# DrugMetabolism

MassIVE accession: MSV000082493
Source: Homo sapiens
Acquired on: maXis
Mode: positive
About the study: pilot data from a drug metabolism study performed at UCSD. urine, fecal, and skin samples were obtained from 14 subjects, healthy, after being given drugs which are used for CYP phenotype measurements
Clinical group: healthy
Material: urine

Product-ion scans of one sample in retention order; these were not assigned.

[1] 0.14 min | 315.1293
149.0582 (100)  150.0636 (14)  149.0809 (10)  105.0303 (8)  150.0826 (6)  232.9888 (6)  292.8898 (6)  290.9229 (5)  194.9900 (4)  248.9936 (4)

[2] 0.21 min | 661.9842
659.9865 (100)  622.0247 (17)  661.9824 (12)  288.9203 (10)  242.9240 (9)  272.9443 (7)  278.8894 (7)  350.8970 (7)  226.9494 (6)  264.8470 (6)  414.8638 (6)  334.9218 (4)  304.8940 (4)

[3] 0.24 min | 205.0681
205.0682 (100)  181.0098 (8)  203.1470 (6)  163.0034 (6)  144.9890 (5)  186.0796 (4)  84.9528 (3)  142.0757 (3)  138.0542 (3)  100.0492 (3)  189.0096 (3)  185.0559 (3)  130.0855 (2)  133.0910 (2)  141.0998 (2)  195.0170 (2)  187.1011 (2)  159.0713 (2)  185.9990 (2)

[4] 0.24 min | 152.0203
76.0693 (100)  152.0170 (30)  146.0280 (18)  119.0145 (11)  88.0349 (8)  109.9877 (7)

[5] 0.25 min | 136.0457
136.0447 (100)  119.0150 (10)  92.0360 (8)  83.0446 (7)

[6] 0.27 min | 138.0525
138.0526 (100)  119.0308 (5)  127.0163 (5)  97.0235 (4)  132.0208 (4)  80.9949 (4)  102.9748 (4)  94.0600 (3)  130.0844 (3)

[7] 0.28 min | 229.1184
229.1203 (100)  132.0635 (17)  204.9693 (10)  169.0347 (9)  135.9453 (7)  204.9035 (7)  96.0440 (6)  172.9537 (6)  227.0313 (6)  159.9727 (5)  206.9898 (5)  182.1168 (5)  205.9714 (5)  116.0655 (4)  196.0582 (4)  212.9644 (4)  181.0522 (3)  163.9357 (3)  195.0782 (3)

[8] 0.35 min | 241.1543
241.1569 (100)  196.0844 (12)  216.0081 (6)  168.1095 (5)  165.0679 (5)  182.0745 (5)  223.0701 (4)  154.0679 (4)  178.9999 (4)  198.9875 (4)  85.0788 (4)  196.0647 (4)  166.0722 (3)  149.0326 (3)  150.0505 (3)  185.0767 (3)  162.0757 (3)  206.9197 (3)  235.0356 (3)  174.9662 (3)

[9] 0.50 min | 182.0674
168.0628 (100)  159.9647 (78)  155.0551 (72)  141.9559 (71)  113.9603 (36)  150.0637 (35)  142.9594 (28)  140.0429 (24)  167.0233 (24)  167.0452 (21)  97.9644 (20)  112.9482 (19)  168.0299 (19)  170.9618 (16)  179.9926 (16)

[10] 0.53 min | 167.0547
167.0560 (100)  124.0483 (19)  84.9547 (10)  143.9935 (5)  119.0481 (4)  161.8935 (4)  102.9656 (3)  125.9740 (3)  151.0696 (3)  125.0967 (2)

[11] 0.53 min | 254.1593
195.1080 (100)  193.0870 (33)  212.1411 (25)  194.1286 (21)  196.1205 (19)  209.1219 (19)  229.9433 (17)

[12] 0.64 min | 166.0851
120.0779 (100)  166.0846 (71)  121.0794 (8)  149.0583 (6)

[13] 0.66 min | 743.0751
644.0101 (100)  122.0562 (13)  315.9464 (12)  622.9843 (11)  509.5203 (10)  584.3469 (9)  706.6301 (9)  591.2025 (8)  283.1035 (8)  482.8910 (7)  601.0352 (7)  646.1436 (7)  547.6978 (7)  387.9818 (6)  562.7344 (6)  259.1218 (6)  636.0731 (6)  142.9346 (5)  330.2056 (5)  646.0380 (5)  267.0702 (5)  411.0719 (5)  556.7877 (5)

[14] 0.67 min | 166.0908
120.0767 (100)  166.0872 (31)  121.0807 (30)  134.0019 (12)  107.0305 (10)  154.9627 (8)  84.9651 (7)  120.9741 (7)  140.0220 (7)  136.9478 (6)

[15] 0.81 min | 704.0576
644.0123 (100)  645.0115 (25)  662.0280 (5)  646.0191 (5)

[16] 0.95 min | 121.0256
121.0254 (100)  120.0426 (20)  120.0088 (10)  121.1701 (3)

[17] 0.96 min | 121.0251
121.0253 (100)  119.0317 (6)  96.9892 (5)  105.0673 (4)

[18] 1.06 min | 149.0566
149.0586 (100)  131.9987 (11)  105.0328 (11)  125.0551 (7)  124.9818 (6)  122.0313 (5)

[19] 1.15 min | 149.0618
130.0812 (100)  105.0293 (51)

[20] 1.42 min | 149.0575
149.0576 (100)  94.0439 (11)  137.9976 (8)  105.0309 (6)

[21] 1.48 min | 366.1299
307.8612 (100)  145.0209 (62)  294.9746 (57)  311.8745 (52)  326.8812 (48)  288.0077 (43)  259.9854 (40)

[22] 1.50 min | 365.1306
365.1352 (100)  363.1992 (10)  316.9296 (7)  146.0605 (6)  247.2186 (6)  144.9871 (5)  278.9485 (5)

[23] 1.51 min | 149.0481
105.0294 (100)  147.0296 (71)  130.0070 (63)  131.9941 (41)  128.0193 (39)

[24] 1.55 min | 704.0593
644.0068 (100)  645.0163 (12)  643.8986 (6)  646.0113 (6)  628.1011 (5)  309.9046 (5)  602.0329 (5)  506.9420 (5)  686.9813 (4)

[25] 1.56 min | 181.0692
181.0684 (100)  135.0517 (21)  141.9575 (15)  84.9553 (10)  124.0442 (10)  159.9674 (8)  102.9450 (6)  140.9441 (5)  163.0533 (5)  81.0603 (5)  136.0515 (5)  162.0618 (5)  157.9460 (4)  112.9528 (4)  139.9690 (4)  162.9360 (4)  88.9464 (3)  152.9993 (3)  101.9596 (3)  98.9804 (3)  113.9594 (2)

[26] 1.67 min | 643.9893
576.7858 (100)  458.2510 (91)  478.8306 (75)  641.4942 (75)  330.0002 (72)  592.9803 (72)  83.0141 (69)  164.9149 (69)  623.0372 (59)  450.8589 (56)  540.5735 (56)  548.8199 (56)  366.1363 (53)  481.8309 (50)  602.0209 (50)  603.0150 (50)

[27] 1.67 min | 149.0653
105.0285 (100)  134.9596 (28)

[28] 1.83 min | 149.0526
105.0295 (100)  123.0153 (71)  132.9617 (50)  120.9320 (45)  142.9777 (40)

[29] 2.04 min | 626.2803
623.0333 (100)  624.0327 (25)  622.0284 (10)  541.0042 (6)

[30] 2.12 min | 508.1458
198.0582 (100)  151.0981 (53)  508.1386 (29)  168.0998 (13)  199.0638 (13)  200.0568 (9)  477.9230 (8)  239.0169 (8)  311.0891 (7)  465.9290 (7)  371.0719 (6)  428.8223 (6)  430.8378 (6)  435.9988 (6)  306.9912 (6)  373.0269 (6)  122.0973 (6)  135.0522 (6)  475.1093 (6)  426.8901 (5)  167.0840 (5)  181.0660 (5)  406.9963 (5)  417.9609 (5)  451.0427 (5)  462.0465 (5)  485.8019 (5)  506.1350 (5)  387.9300 (5)  490.1048 (5)  166.0127 (4)  407.0703 (4)  505.2149 (4)  152.1008 (4)  318.8740 (4)  265.9428 (4)

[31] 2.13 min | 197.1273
197.1269 (100)  157.9973 (10)  142.9993 (10)  172.9803 (9)  134.0898 (8)  179.0231 (7)  175.9655 (6)  174.9724 (6)

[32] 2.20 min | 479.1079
479.1035 (100)  327.1241 (52)  358.0864 (40)  328.1253 (14)  296.1068 (14)  268.1051 (12)  285.1135 (12)  325.0113 (11)  180.0860 (11)  359.0734 (10)  268.1287 (10)  314.9719 (10)  337.0688 (10)  343.2096 (10)  388.6818 (9)  441.0337 (9)  349.0977 (8)  364.0905 (8)  438.9137 (8)  463.0145 (8)  310.1115 (8)  254.8837 (7)  407.8962 (7)  426.4957 (7)  299.0877 (6)  311.2661 (6)  348.8533 (6)  255.1133 (6)  273.0216 (6)  321.1685 (6)  418.0801 (6)  431.0604 (6)  194.9241 (5)  266.0809 (5)  312.8575 (5)  329.1306 (5)

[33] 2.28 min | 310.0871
181.0421 (100)  130.0473 (33)  310.0880 (16)  182.0467 (14)  88.0341 (8)  281.0037 (5)

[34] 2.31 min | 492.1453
492.1466 (100)  316.1093 (40)  182.0616 (11)  120.0792 (7)  309.0134 (6)  317.1161 (6)  469.0476 (6)  283.0193 (5)  413.0764 (5)  392.9633 (5)  232.9883 (5)  294.0349 (5)  295.2121 (5)  434.9604 (5)  316.0598 (4)  455.9998 (4)  318.1089 (4)  83.0171 (4)  242.9896 (4)  351.0088 (4)  391.2075 (4)  447.9402 (4)  489.6876 (4)  440.8727 (4)  228.9079 (4)  409.0500 (4)  490.1207 (4)  193.0366 (3)  285.0835 (3)  308.8729 (3)  215.0164 (3)  473.0799 (3)  479.1818 (3)

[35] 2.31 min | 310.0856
181.0413 (100)  310.0859 (50)  130.0464 (26)  182.0475 (15)  262.9937 (11)  183.0391 (10)  255.8762 (9)  143.9967 (7)  153.9415 (7)  251.0915 (7)  105.0233 (6)  246.9770 (6)  179.0115 (6)  249.0748 (6)  266.8908 (6)  209.0255 (5)  286.0081 (5)  276.8680 (5)  288.9337 (5)  208.9980 (4)

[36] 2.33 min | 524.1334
522.1537 (100)  524.1349 (97)  346.1246 (53)  348.1037 (23)  182.0629 (12)  347.1278 (12)  346.0883 (10)  349.1075 (10)  165.0692 (9)  284.1454 (7)  366.9348 (6)  364.8803 (6)  269.1158 (5)  417.8550 (5)  285.1350 (5)  411.0956 (5)  444.0336 (5)  198.0621 (4)  168.1160 (4)  478.3612 (4)  494.7526 (4)  249.0911 (4)  393.9266 (4)  418.9742 (4)  454.3879 (4)  460.9920 (4)

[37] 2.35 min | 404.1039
404.1003 (100)  228.0730 (38)  206.0316 (12)  184.0455 (11)  215.9680 (10)  213.0751 (9)  346.0613 (8)  133.0981 (8)  191.1466 (8)  325.1178 (7)  381.1978 (7)  360.0903 (7)  369.9210 (7)  329.9443 (6)  297.0581 (6)  242.0414 (5)  229.0731 (5)  266.9793 (5)  326.8249 (5)  299.0572 (5)  300.9056 (5)  314.0494 (5)  360.9991 (5)

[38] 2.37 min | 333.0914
198.0564 (100)  149.0572 (75)  151.0967 (36)  136.0741 (20)  168.0996 (14)  181.0513 (11)  135.0508 (9)  150.0526 (8)  314.1055 (7)  331.1359 (7)  331.2007 (7)  150.0744 (6)  200.0729 (6)  130.0472 (6)  180.0474 (5)  219.0190 (5)  187.0860 (5)  315.1263 (5)  308.0819 (5)  165.0553 (4)  272.9366 (4)  328.1284 (4)  99.0591 (4)  165.0162 (4)  169.1015 (4)

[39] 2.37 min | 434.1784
434.1835 (100)  199.1078 (28)  258.1453 (13)  225.1017 (6)  376.9058 (5)  189.1288 (4)  200.1123 (4)  348.0890 (4)  131.0308 (4)  343.9948 (4)  177.0565 (4)  274.0646 (4)  282.1239 (4)  324.9638 (4)  384.9855 (4)  286.9686 (3)  276.9150 (3)  311.1733 (3)  316.0074 (3)  356.8858 (3)

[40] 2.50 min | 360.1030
360.1057 (100)  270.9778 (13)  258.0589 (11)  164.0801 (11)  105.0262 (10)  273.0565 (9)  185.1173 (8)  271.1423 (8)  163.0696 (8)  180.0592 (8)  285.2805 (8)  255.2060 (7)  287.2460 (7)  226.0960 (7)  303.3710 (7)  344.0938 (7)  299.0652 (7)  211.0901 (6)  303.0412 (6)  163.0604 (6)  182.0862 (5)
